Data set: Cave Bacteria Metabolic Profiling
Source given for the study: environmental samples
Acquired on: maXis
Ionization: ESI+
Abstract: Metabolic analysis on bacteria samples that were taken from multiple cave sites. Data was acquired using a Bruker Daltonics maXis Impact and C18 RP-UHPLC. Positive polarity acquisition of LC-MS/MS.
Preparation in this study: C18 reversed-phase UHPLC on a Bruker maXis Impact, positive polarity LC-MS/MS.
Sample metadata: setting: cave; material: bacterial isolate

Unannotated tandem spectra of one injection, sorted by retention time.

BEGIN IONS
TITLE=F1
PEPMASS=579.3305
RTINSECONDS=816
143.010 15
158.956 14
176.077 12
228.127 12
263.033 11
281.129 11
315.134 12
323.110 13
326.994 18
328.066 15
328.215 13
343.209 20
373.220 27
395.147 11
400.105 13
537.447 12
577.479 14
579.327 100
END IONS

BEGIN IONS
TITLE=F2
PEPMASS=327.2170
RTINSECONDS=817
98.957 7
115.960 8
116.968 20
192.866 10
202.857 14
211.875 7
215.879 7
217.878 13
222.856 6
228.887 6
233.845 6
233.893 16
234.889 7
235.889 6
243.875 7
261.883 14
325.200 17
327.217 100
END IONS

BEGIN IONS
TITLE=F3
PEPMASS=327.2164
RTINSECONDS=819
115.960 12
116.969 11
192.864 13
202.859 8
210.874 14
215.882 17
217.873 13
218.876 8
220.863 15
228.885 15
230.856 8
233.894 18
235.883 13
243.870 11
245.878 9
261.883 8
325.197 29
327.217 100
END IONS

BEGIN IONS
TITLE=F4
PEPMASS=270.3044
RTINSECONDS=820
115.959 100
117.955 39
118.146 12
118.964 11
119.948 13
131.983 12
137.957 12
139.077 16
148.086 17
156.089 15
156.972 13
161.050 13
177.083 13
184.980 12
186.215 35
213.926 13
215.084 13
270.306 29
END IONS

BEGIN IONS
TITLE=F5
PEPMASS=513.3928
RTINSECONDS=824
95.084 9
144.096 7
158.955 6
176.985 7
200.229 6
209.087 7
228.217 7
237.035 7
244.997 6
274.269 9
275.076 7
283.249 10
284.257 11
343.205 13
345.205 7
361.805 6
474.322 6
513.393 100
END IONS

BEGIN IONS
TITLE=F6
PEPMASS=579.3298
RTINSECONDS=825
90.974 9
91.987 9
147.985 9
165.061 9
210.901 9
270.231 8
285.068 9
297.957 9
307.143 10
327.212 14
328.215 9
341.224 9
343.205 22
361.166 9
373.216 15
409.024 9
549.251 9
579.331 100
END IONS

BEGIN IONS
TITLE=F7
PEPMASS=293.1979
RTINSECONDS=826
76.928 13
99.960 7
115.960 100
116.051 6
117.955 75
119.951 15
119.979 6
133.969 15
135.966 9
145.961 8
211.935 12
213.944 6
229.947 6
249.090 7
249.953 6
251.164 7
258.101 6
291.139 7
END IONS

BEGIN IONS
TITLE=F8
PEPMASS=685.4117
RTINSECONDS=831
90.974 17
176.143 15
179.105 18
273.096 18
275.096 14
305.245 15
341.214 18
349.024 15
351.044 14
359.198 20
362.956 15
373.698 13
378.440 15
414.252 16
425.001 18
440.198 17
514.031 16
685.409 100
END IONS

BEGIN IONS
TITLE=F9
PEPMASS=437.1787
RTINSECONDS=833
95.083 9
118.961 7
138.977 7
153.053 7
156.998 10
173.010 9
174.984 7
206.024 7
229.062 9
233.063 7
237.110 8
255.053 8
293.202 7
303.105 11
327.214 11
332.206 8
345.222 8
437.180 100
END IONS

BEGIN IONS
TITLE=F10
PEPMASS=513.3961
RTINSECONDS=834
90.972 7
101.070 6
102.088 6
133.071 7
170.089 7
196.978 7
211.090 6
213.066 6
257.264 6
283.247 9
285.137 6
303.013 7
312.148 6
324.015 6
327.210 6
397.288 6
504.866 6
513.395 100
END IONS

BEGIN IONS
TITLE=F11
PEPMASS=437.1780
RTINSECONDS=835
90.972 6
118.971 6
147.013 6
172.979 8
233.076 7
283.079 6
298.353 6
301.125 7
302.677 6
323.875 6
325.191 8
327.212 9
365.167 6
371.063 6
393.225 9
411.142 6
435.174 5
437.178 100
END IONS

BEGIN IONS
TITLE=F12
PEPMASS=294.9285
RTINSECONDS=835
115.960 100
116.969 12
117.954 91
118.954 9
119.949 25
120.978 11
125.961 10
133.972 17
135.962 14
147.092 10
158.961 16
166.143 9
185.959 10
211.943 18
229.950 26
231.942 17
247.960 14
255.144 9
END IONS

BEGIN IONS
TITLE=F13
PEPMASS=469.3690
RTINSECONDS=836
90.972 6
161.993 6
169.035 4
175.066 5
185.008 5
187.109 4
213.090 5
267.049 4
272.964 5
324.118 5
331.188 5
337.154 5
339.167 9
343.206 6
383.179 5
466.519 7
467.520 9
469.371 100
END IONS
